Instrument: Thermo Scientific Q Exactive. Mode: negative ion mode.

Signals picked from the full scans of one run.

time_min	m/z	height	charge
13.85	337.945	1.6e5	-
13.85	310.021	1.5e5	-
13.85	166.062	1.4e5	-
13.85	379.955	1.2e5	-
13.85	183.060	1.1e5	-
13.88	272.065	9.4e5	-
13.88	158.938	4.2e5	-
13.88	370.042	3.3e5	-
13.88	154.122	2.6e5	-
13.88	263.097	2.6e5	-
13.88	379.144	2.5e5	-
13.88	261.049	2.3e5	-
13.88	300.192	1.3e5	-
13.88	239.968	1.1e5	-
13.90	644.029	8.4e5	1
13.90	172.001	3.8e5	-
13.90	650.049	2.9e5	-
13.90	299.002	2.7e5	-
13.90	299.989	2.5e5	-
13.90	397.966	2.5e5	-
13.90	306.939	2.5e5	-
13.90	344.895	2.2e5	-
13.90	742.005	2.0e5	-
13.90	457.020	1.8e5	-
13.90	468.018	1.5e5	-
13.90	99.926	1.4e5	-
13.90	779.962	1.3e5	-
13.90	440.047	1.2e5	-
13.90	396.979	1.2e5	-
13.93	252.039	7.7e5	1
13.93	216.027	7.5e5	-
13.93	134.943	6.8e5	-
13.93	444.032	3.4e5	-
13.93	289.995	1.7e5	-
13.93	404.916	1.5e5	-
13.93	542.009	1.3e5	-
13.93	442.871	1.3e5	-
13.93	330.897	1.1e5	-
13.96	686.810	5.3e5	1
13.96	137.996	5.2e5	-
13.96	159.965	3.4e5	-
13.96	97.977	2.9e5	-
13.96	96.930	2.0e5	-
13.96	268.947	1.8e5	-
13.96	328.900	1.7e5	-
13.96	454.918	1.5e5	-
13.96	255.097	1.2e5	-
13.96	189.051	1.2e5	-
13.96	301.947	1.2e5	-
13.96	786.787	1.1e5	-
13.96	350.016	1.1e5	-
13.99	490.856	9.3e5	1
13.99	550.877	8.0e5	1
13.99	174.016	7.0e5	-
13.99	171.006	6.9e5	-
13.99	96.990	6.0e5	-
13.99	588.833	5.9e5	1
13.99	354.925	5.8e5	-
13.99	212.957	5.4e5	-
13.99	526.823	4.8e5	-
13.99	256.947	4.1e5	-
13.99	646.875	3.6e5	-
13.99	308.795	3.5e5	-
13.99	252.892	3.2e5	-
13.99	484.813	3.1e5	-
13.99	350.869	3.0e5	-
13.99	234.891	2.9e5	-
13.99	97.959	2.9e5	-
13.99	613.139	2.8e5	-
13.99	406.771	2.5e5	-
13.99	184.092	2.4e5	-
13.99	528.821	2.4e5	-
13.99	624.800	2.1e5	-
13.99	468.781	2.0e5	-
13.99	160.949	2.0e5	-
13.99	604.864	2.0e5	-
13.99	492.835	1.9e5	-
13.99	650.853	1.9e5	-
13.99	341.108	1.8e5	-
13.99	356.940	1.8e5	-
13.99	294.911	1.7e5	-
13.99	590.811	1.6e5	-
13.99	651.095	1.5e5	-
13.99	486.811	1.4e5	-
13.99	236.861	1.3e5	-
13.99	240.952	1.1e5	-
14.02	292.914	8.4e5	-
14.02	648.852	4.1e5	-
14.02	143.970	3.4e5	-
14.02	98.964	3.3e5	-
14.02	232.883	3.1e5	-
14.02	274.177	2.6e5	-
14.02	386.836	2.4e5	-
14.02	134.916	2.0e5	-
14.02	394.859	1.9e5	-
14.02	784.787	1.9e5	-
14.02	401.129	1.9e5	-
14.02	79.957	1.7e5	-
14.02	288.859	1.6e5	-
14.02	448.846	1.5e5	-
